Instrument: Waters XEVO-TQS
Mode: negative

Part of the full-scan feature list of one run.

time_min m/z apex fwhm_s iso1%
4.92 222.916 4.8e7 18 -
4.92 797.679 4.7e7 13 -
4.92 797.743 4.6e7 13 -
4.92 387.760 4.5e7 16 -
4.92 797.807 4.4e7 13 -
4.92 797.999 4.4e7 13 -
4.92 797.871 4.2e7 13 -
4.92 797.935 4.1e7 13 -
4.92 716.262 4.1e7 13 -
4.92 223.172 4.1e7 18 -
4.92 223.237 3.9e7 16 -
4.92 634.268 3.9e7 13 -
4.92 798.127 3.2e7 13 -
4.92 798.063 3.1e7 13 -
4.92 716.326 3.1e7 13 -
4.92 222.532 2.9e7 16 -
4.92 634.396 2.8e7 13 -
4.92 716.646 2.7e7 13 -
4.92 305.564 2.5e7 16 -
4.92 223.301 2.5e7 16 -
4.92 798.191 2.5e7 13 -
4.92 716.518 2.4e7 11 -
4.92 716.582 2.3e7 13 -
4.92 716.710 2.3e7 13 -
4.92 716.774 2.2e7 13 -
4.92 634.460 2.2e7 13 -
4.92 222.468 2.2e7 16 -
4.92 634.908 2.2e7 13 -
4.92 716.838 2.2e7 11 -
4.92 306.076 2.2e7 16 -
4.92 552.464 2.1e7 13 -
4.92 716.966 2.0e7 13 -
4.92 306.204 2.0e7 16 -
4.92 798.255 2.0e7 11 -
4.92 798.383 1.9e7 11 -
4.92 717.030 1.9e7 11 -
4.92 552.720 1.9e7 13 -
4.92 634.844 1.9e7 13 -
4.92 798.319 1.9e7 13 -
4.92 306.140 1.9e7 16 -
4.92 552.848 1.9e7 13 -
4.92 634.972 1.9e7 13 -
4.92 634.652 1.9e7 13 -
4.92 634.780 1.8e7 13 -
4.92 552.592 1.8e7 13 -
4.92 553.040 1.7e7 13 -
4.92 717.094 1.7e7 13 -
4.92 796.079 1.7e7 13 -
4.92 388.464 1.6e7 16 -
4.92 550.160 1.6e7 13 -
4.92 470.657 1.6e7 16 -
4.92 635.100 1.6e7 13 -
4.92 798.575 1.6e7 11 -
4.92 798.767 1.5e7 11 -
4.92 388.976 1.5e7 16 -
4.92 470.785 1.5e7 13 -
4.92 798.831 1.4e7 11 -
4.92 798.447 1.4e7 11 -
4.92 798.639 1.4e7 11 -
4.92 142.122 1.4e7 16 -
4.92 635.164 1.3e7 13 -
4.92 798.703 1.3e7 11 -
4.92 798.511 1.3e7 11 -
4.92 470.721 1.3e7 16 -
4.92 470.850 1.3e7 13 -
4.92 389.040 1.3e7 16 -
4.96 141.417 3.6e7 21 -
4.96 388.784 1.4e7 16 -
4.96 799.023 1.3e7 13 -
5.01 738.601 1.3e7 13 -
5.58 164.978 1.2e7 63 -
5.58 165.106 1.2e7 45 -
5.67 165.042 1.4e7 42 -
6.90 252.749 2.9e7 18 -
6.90 252.685 2.9e7 18 -
6.90 253.069 2.7e7 18 -
6.90 70.991 2.4e7 16 -
6.90 253.133 2.2e7 16 -
6.90 71.247 1.5e7 16 -
6.90 174.709 1.5e7 18 -
6.94 252.813 3.3e7 21 -
6.94 252.621 3.0e7 21 -
6.94 252.941 2.9e7 18 -
6.94 253.005 2.7e7 18 -
6.94 252.557 2.3e7 16 -
6.94 253.197 2.2e7 24 -
6.94 252.493 1.7e7 16 -
6.94 253.261 1.7e7 16 -
6.94 252.429 1.6e7 16 -
7.03 115.040 1.2e8 18 -
7.03 114.912 1.2e8 18 -
7.03 114.848 1.1e8 18 -
7.03 115.104 1.1e8 18 -
7.03 115.168 1.1e8 21 -
7.03 114.976 1.1e8 18 -
7.03 114.720 1.0e8 18 -
7.03 114.784 9.9e7 18 -
7.03 115.232 9.8e7 18 -
7.03 114.656 9.2e7 18 -
7.03 114.592 8.0e7 16 -
7.03 114.528 6.6e7 18 -
7.03 115.296 6.2e7 18 -
7.03 114.464 4.4e7 18 -
7.03 252.877 3.5e7 21 -
7.03 115.360 3.0e7 16 -
7.03 70.735 2.3e7 16 -
7.03 71.055 2.3e7 16 -
7.03 70.863 2.3e7 16 -
7.03 71.119 2.1e7 16 -
7.03 174.965 2.0e7 16 -
7.03 70.671 2.0e7 16 -
7.03 70.927 2.0e7 16 -
7.03 174.837 1.9e7 16 -
7.03 70.799 1.9e7 16 -
7.03 70.607 1.9e7 16 -
7.03 71.183 1.9e7 16 -
7.03 114.400 1.9e7 18 -
7.03 175.029 1.8e7 16 -
7.03 175.093 1.8e7 16 -
7.03 174.901 1.7e7 18 -
7.03 174.773 1.7e7 18 -
7.03 174.645 1.6e7 18 -
7.03 174.581 1.5e7 18 -
7.03 70.543 1.5e7 16 -
7.03 175.157 1.5e7 16 -
7.03 253.326 1.4e7 16 -
7.03 175.221 1.2e7 21 -
7.16 117.025 1.3e8 21 -
7.16 116.961 1.3e8 21 -
7.16 116.897 1.3e8 21 -
7.16 116.833 1.3e8 21 -
7.16 116.769 1.3e8 21 -
7.16 116.704 1.3e8 21 -
7.16 116.640 1.3e8 18 -
7.16 116.576 1.3e8 18 -
7.16 117.281 1.3e8 18 -
7.16 117.217 1.3e8 21 -
7.16 117.153 1.3e8 21 -
7.16 117.089 1.3e8 21 -
7.16 116.448 6.9e7 18 -
7.16 72.784 5.3e7 18 -
7.16 72.528 3.6e7 18 -
7.16 116.384 2.2e7 18 -
7.16 257.295 1.5e7 16 -
7.16 118.113 1.4e7 18 -
7.16 98.650 1.3e7 16 -
7.29 116.512 1.3e8 18 -
7.29 117.345 1.1e8 18 -
7.29 72.848 6.9e7 18 -
7.29 72.976 6.5e7 18 -
7.29 73.040 6.1e7 18 -
7.29 73.168 5.9e7 18 -
7.29 73.104 5.8e7 18 -
7.29 72.912 5.6e7 18 -
7.29 72.720 5.5e7 18 -
7.29 73.232 5.0e7 18 -
7.29 72.592 4.9e7 18 -
7.29 72.656 4.7e7 18 -
7.29 117.409 4.4e7 18 -
7.29 73.296 3.3e7 18 -
7.29 256.911 2.5e7 16 -
7.29 256.655 2.4e7 16 -
7.29 256.847 2.3e7 16 -
7.29 257.039 2.2e7 16 -
7.29 257.103 2.2e7 16 -
7.29 256.975 2.2e7 16 -
7.29 256.718 2.2e7 16 -
7.29 256.783 2.1e7 16 -
7.29 98.906 2.0e7 18 -
7.29 256.526 1.9e7 16 -
7.29 257.167 1.9e7 16 -
7.29 98.778 1.8e7 18 -
7.29 72.464 1.8e7 18 -
7.29 257.231 1.8e7 16 -
7.29 117.985 1.8e7 18 -
7.29 118.177 1.8e7 18 -
7.29 256.590 1.7e7 16 -
7.29 117.857 1.7e7 18 -
7.29 118.049 1.7e7 18 -
7.29 99.034 1.7e7 18 -
7.29 117.921 1.7e7 18 -
7.29 99.162 1.6e7 16 -
7.29 98.970 1.5e7 18 -
7.29 99.098 1.5e7 18 -
7.29 117.729 1.4e7 18 -
7.29 98.586 1.4e7 16 -
7.29 98.714 1.3e7 18 -
7.29 256.462 1.2e7 18 -
7.29 117.665 1.2e7 16 -
7.47 274.260 3.5e7 13 -
7.47 275.668 1.9e7 16 -
7.51 275.156 1.3e8 13 -
7.51 275.028 1.3e8 16 -
7.51 275.092 1.3e8 13 -
7.51 274.964 1.3e8 16 -
7.51 274.900 1.3e8 16 -
7.51 274.772 1.3e8 16 -
7.51 274.708 1.3e8 16 -
7.51 274.644 1.3e8 13 -
7.51 274.580 1.3e8 13 -
7.51 274.836 1.3e8 16 -
7.51 133.223 1.3e8 21 -
7.51 133.158 1.3e8 24 -
7.51 133.094 1.3e8 24 -
7.51 133.030 1.3e8 24 -
7.51 132.902 1.3e8 24 -
7.51 132.838 1.3e8 24 -
7.51 132.774 1.3e8 24 -
7.51 132.710 1.3e8 24 -
7.51 132.646 1.3e8 21 -
7.51 132.518 1.3e8 16 -
7.51 132.966 1.3e8 26 -
7.51 274.516 1.3e8 13 -
7.51 274.452 1.2e8 13 -
7.51 275.348 9.8e7 13 -
7.51 274.196 4.3e7 13 -
7.51 274.067 4.0e7 13 -
7.51 275.988 2.9e7 13 -
7.51 275.860 2.1e7 13 -
7.55 275.220 1.3e8 13 -
7.55 133.287 1.3e8 18 -
7.55 132.582 1.3e8 18 -
7.55 133.351 1.3e8 16 -
7.55 275.284 1.3e8 13 -
7.55 132.454 1.3e8 16 -
7.55 133.415 7.2e7 13 -
7.55 308.765 6.6e7 11 -
7.55 115.104 6.5e7 13 -
7.55 308.893 6.5e7 11 -
7.55 114.912 6.4e7 13 -
7.55 132.390 6.4e7 16 -
7.55 308.957 6.3e7 16 -
7.55 309.021 6.3e7 11 -
7.55 114.784 6.3e7 13 -
7.55 308.701 6.2e7 11 -
7.55 308.637 6.1e7 11 -
7.55 115.168 6.1e7 13 -
7.55 308.829 6.1e7 11 -
7.55 114.848 6.0e7 13 -
7.55 308.573 6.0e7 11 -
7.55 308.509 5.9e7 11 -
7.55 115.040 5.8e7 13 -
7.55 114.976 5.7e7 13 -
7.55 309.149 5.5e7 11 -
7.55 309.085 5.2e7 11 -
7.55 114.720 5.0e7 16 -
7.55 308.445 4.9e7 11 -
7.55 115.232 4.7e7 13 -
7.55 114.656 4.6e7 13 -
7.55 309.213 4.6e7 11 -
7.55 308.381 4.4e7 11 -
7.55 114.592 3.7e7 16 -
7.55 273.555 3.6e7 11 -
7.55 309.277 3.3e7 11 -
7.55 114.528 3.3e7 16 -
7.55 115.296 3.2e7 13 -
7.55 133.927 3.2e7 13 -
7.55 133.991 2.8e7 13 -
7.55 134.119 2.5e7 13 -
7.55 134.183 2.5e7 13 -
7.55 133.671 2.3e7 13 -
7.55 134.055 2.3e7 13 -
7.55 133.863 2.3e7 13 -
7.55 273.427 2.3e7 18 -
7.55 133.799 2.3e7 13 -
7.55 133.735 2.2e7 13 -
7.55 308.317 2.2e7 11 -
7.55 134.247 2.1e7 13 -
7.55 114.464 2.0e7 13 -
7.55 276.244 1.8e7 18 -
7.55 290.904 1.7e7 11 -
7.55 290.840 1.7e7 11 -
7.55 290.520 1.7e7 11 -
7.55 133.607 1.7e7 16 -
7.55 291.032 1.6e7 11 -
7.55 309.341 1.6e7 16 -
7.55 290.776 1.6e7 11 -
7.55 115.360 1.6e7 13 -
7.55 134.311 1.6e7 13 -
7.55 290.584 1.5e7 11 -
7.55 309.405 1.5e7 11 -
7.55 290.712 1.4e7 11 -
7.55 290.968 1.4e7 11 -
7.55 288.920 1.4e7 11 -
7.55 71.119 1.4e7 13 -
7.55 71.055 1.3e7 13 -
7.55 288.984 1.3e7 11 -
7.55 70.927 1.2e7 13 -
7.95 96.985 5.7e7 8 -
7.95 96.729 5.5e7 8 -
7.95 96.793 5.5e7 8 -
7.95 97.049 5.5e7 11 -
7.95 96.857 5.3e7 8 -
7.95 96.921 5.3e7 8 -
7.95 97.113 5.2e7 8 -
7.95 96.601 4.4e7 8 -
7.95 96.665 4.3e7 8 -
7.95 97.177 4.3e7 8 -
7.95 96.473 3.1e7 8 -
7.95 97.305 1.9e7 21 -
7.95 174.837 1.6e7 18 -
7.95 174.901 1.5e7 21 -
7.95 174.581 1.4e7 21 -
7.95 175.029 1.3e7 24 -
7.95 174.773 1.2e7 26 -
7.99 189.754 2.1e7 11 -
7.99 189.818 1.9e7 16 -
7.99 189.946 1.8e7 13 -
7.99 189.882 1.6e7 13 -
7.99 190.074 1.6e7 13 -
7.99 189.690 1.5e7 13 -
7.99 190.266 1.3e7 13 -
7.99 189.626 1.3e7 16 -
8.08 194.940 1.4e7 16 -
8.08 194.876 1.4e7 16 -
8.08 195.004 1.2e7 16 -
8.12 78.738 8.8e7 11 -
8.12 78.674 8.6e7 11 -
8.12 79.058 8.4e7 11 -
8.12 78.994 8.3e7 11 -
8.12 78.802 8.3e7 13 -
8.12 78.866 7.9e7 16 -
8.12 78.930 7.8e7 11 -
8.12 78.610 7.4e7 11 -
8.12 79.122 7.1e7 11 -
8.12 78.546 7.1e7 11 -
8.12 79.186 6.3e7 13 -
8.12 78.482 6.1e7 13 -
8.12 78.418 4.2e7 11 -
8.12 176.822 3.9e7 16 -
8.12 176.886 3.7e7 16 -
8.12 236.937 3.6e7 8 -
8.12 79.250 3.6e7 11 -
8.12 176.758 3.6e7 16 -
8.12 237.065 3.5e7 8 -
8.12 237.001 3.5e7 8 -
8.12 96.793 3.4e7 11 -
8.12 177.014 3.3e7 16 -
8.12 97.049 3.3e7 11 -
8.12 176.630 3.2e7 16 -
8.12 96.921 3.2e7 11 -
8.12 177.078 3.1e7 16 -
8.12 176.950 3.1e7 16 -
8.12 97.113 3.1e7 11 -
8.12 176.694 3.0e7 13 -
8.12 176.566 2.8e7 16 -
8.12 177.142 2.7e7 16 -
8.12 176.502 2.6e7 16 -
8.12 238.025 2.6e7 11 -
8.12 237.769 2.2e7 8 -
8.12 176.438 2.0e7 16 -
8.12 177.206 2.0e7 16 -
8.12 115.104 1.9e7 8 -
8.12 115.168 1.9e7 8 -
8.12 114.784 1.8e7 8 -
8.12 114.848 1.7e7 8 -
8.12 176.373 1.5e7 16 -
8.12 177.270 1.4e7 16 -
8.12 194.748 1.2e7 21 -
8.12 194.812 1.2e7 18 -
8.17 236.296 1.3e8 8 -
8.17 236.232 1.3e8 8 -
8.17 236.168 1.3e8 8 -
8.17 236.104 1.3e8 8 -
8.17 236.040 1.3e8 8 -
8.17 235.976 1.3e8 8 -
8.17 235.912 1.3e8 8 -
8.17 235.848 1.3e8 8 -
8.17 235.784 1.3e8 8 -
8.17 235.720 1.3e8 8 -
8.17 235.656 1.3e8 11 -
8.17 235.592 1.3e8 8 -
8.17 235.528 1.3e8 8 -
8.17 235.464 1.3e8 8 -
8.17 236.361 1.2e8 8 -
8.17 236.425 7.4e7 8 -
8.17 236.489 4.6e7 8 -
8.17 236.873 4.3e7 8 -
8.17 236.681 3.7e7 8 -
8.17 236.745 3.7e7 8 -
8.17 236.809 3.6e7 8 -
8.17 237.129 3.2e7 8 -
8.17 236.553 3.0e7 8 -
8.17 236.617 2.9e7 8 -
8.17 237.193 2.5e7 8 -
8.17 237.321 2.1e7 11 -
8.17 237.257 2.1e7 8 -
8.17 115.040 2.0e7 8 -
8.17 114.976 1.9e7 8 -
8.17 114.720 1.9e7 8 -
8.17 238.089 1.9e7 11 -
8.17 114.912 1.8e7 8 -
8.17 114.656 1.8e7 8 -
8.17 115.232 1.4e7 8 -
8.17 115.296 1.3e7 8 -
8.17 114.528 1.2e7 13 -
8.30 117.089 1.2e7 13 -
8.34 196.924 9.3e7 11 -
8.34 196.796 9.2e7 11 -
8.34 196.732 8.9e7 11 -
